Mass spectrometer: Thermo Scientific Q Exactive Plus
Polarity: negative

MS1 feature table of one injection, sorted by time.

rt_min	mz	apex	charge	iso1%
5.27	245.0932	1.0e5	-	-
5.27	198.0773	8.6e4	-	-
5.28	549.2416	8.3e4	1	24
5.29	243.1715	5.7e5	1	12
5.29	190.0511	3.0e5	1	11
5.29	428.1496	1.0e5	-	-
5.29	343.1988	8.9e4	1	14
5.31	293.1243	8.6e4	-	-
5.33	285.0439	1.4e5	1	11
5.33	316.1878	8.1e4	1	15
5.34	267.0987	4.3e5	1	13
5.34	162.0561	3.6e5	1	9
5.34	413.0989	1.0e5	1	23
5.34	336.1090	8.5e4	1	16
5.34	242.0227	8.5e4	-	-
5.34	160.0404	7.6e4	-	-
5.35	274.0333	9.4e4	1	14
5.35	165.0193	4.2e5	-	-
5.36	455.2034	8.4e4	1	25
5.38	375.1675	1.1e5	1	24
5.38	189.0769	4.7e5	1	8
5.40	465.1512	2.6e5	1	21
5.41	165.0193	7.3e5	-	-
5.41	230.1034	1.7e5	1	11
5.42	293.1507	4.9e5	1	17
5.43	316.1414	2.1e5	1	15
5.43	215.0827	9.8e4	-	-
5.43	253.1082	8.5e4	1	14
5.43	112.9856	6.8e5	-	-
5.43	222.0806	3.1e5	1	7
5.43	324.1089	2.5e5	1	14
5.44	181.0507	9.3e5	1	10
5.46	196.0252	1.1e5	-	-
5.47	214.0334	1.9e5	-	-
5.47	319.0582	1.3e5	1	13
5.47	319.9832	8.4e4	-	-
5.47	245.0126	2.7e5	1	10
5.47	329.0878	1.1e5	1	23
5.49	101.0608	2.4e5	1	6
5.49	281.1007	1.9e5	1	13
5.49	151.0401	9.6e5	1	7
5.49	112.9856	6.9e5	-	-
5.49	274.9861	1.4e5	-	-
5.49	219.0275	1.1e5	-	-
5.50	197.0432	3.8e5	1	8
5.50	341.9679	1.1e5	1	22
5.50	304.9783	7.9e4	-	-
5.50	107.0502	1.4e5	-	-
5.50	321.1092	7.8e4	-	-
5.51	181.0144	8.4e4	-	-
5.51	423.2251	8.3e4	1	21
5.51	431.2134	7.8e4	1	18
5.52	405.2242	4.8e5	1	19
5.52	146.9660	4.4e5	-	-
5.52	345.0651	9.8e4	-	-
5.52	131.0713	5.1e5	1	7
5.52	425.1427	1.6e5	1	17
5.52	318.1096	8.0e4	-	-
5.54	315.0546	2.7e5	1	14
5.54	322.0568	1.6e5	1	18
5.54	343.1986	1.1e5	-	-
5.56	101.0244	1.9e5	-	-
5.56	263.1402	1.4e5	1	17
5.56	259.0725	8.4e4	1	13
5.59	243.1715	6.1e5	1	13
5.60	331.1309	4.6e5	1	15
5.60	316.1878	2.2e5	1	13
5.61	275.1039	2.5e5	1	14
5.61	267.1291	2.5e5	-	-
5.63	166.0227	2.9e5	-	-
5.64	236.0930	1.1e5	1	11
5.64	203.0927	8.0e4	1	9
5.65	223.1090	5.9e5	1	11
5.65	460.2303	1.2e5	1	24
5.65	143.0714	9.4e4	-	-
5.66	211.0250	2.1e5	1	10
5.67	233.0069	2.1e5	1	9
5.67	249.9971	1.6e5	1	8
5.68	304.1040	4.8e5	1	14
5.68	301.1771	1.1e5	1	13
5.70	391.1374	2.0e5	1	16
5.71	146.9660	4.1e5	-	-
5.71	353.1455	1.1e5	1	16
5.71	316.1768	9.2e4	1	15
5.72	243.1716	5.3e5	-	-
5.72	161.0821	5.0e5	1	8
5.72	178.0512	2.5e5	-	-
5.72	300.0992	1.5e5	1	16
5.72	300.1931	1.2e5	1	19
5.73	201.1134	1.3e5	1	10
5.74	179.0351	6.4e5	1	10
5.75	275.1438	9.3e4	1	15
5.76	146.9660	4.0e5	-	-
5.76	248.0964	1.2e5	1	12
5.76	250.1087	1.1e5	1	14
5.77	287.1978	7.6e4	1	21
5.79	367.1037	1.5e5	1	22
5.80	457.1149	1.7e5	1	20
5.80	241.1196	1.2e5	1	9
5.82	264.0914	9.9e4	-	-
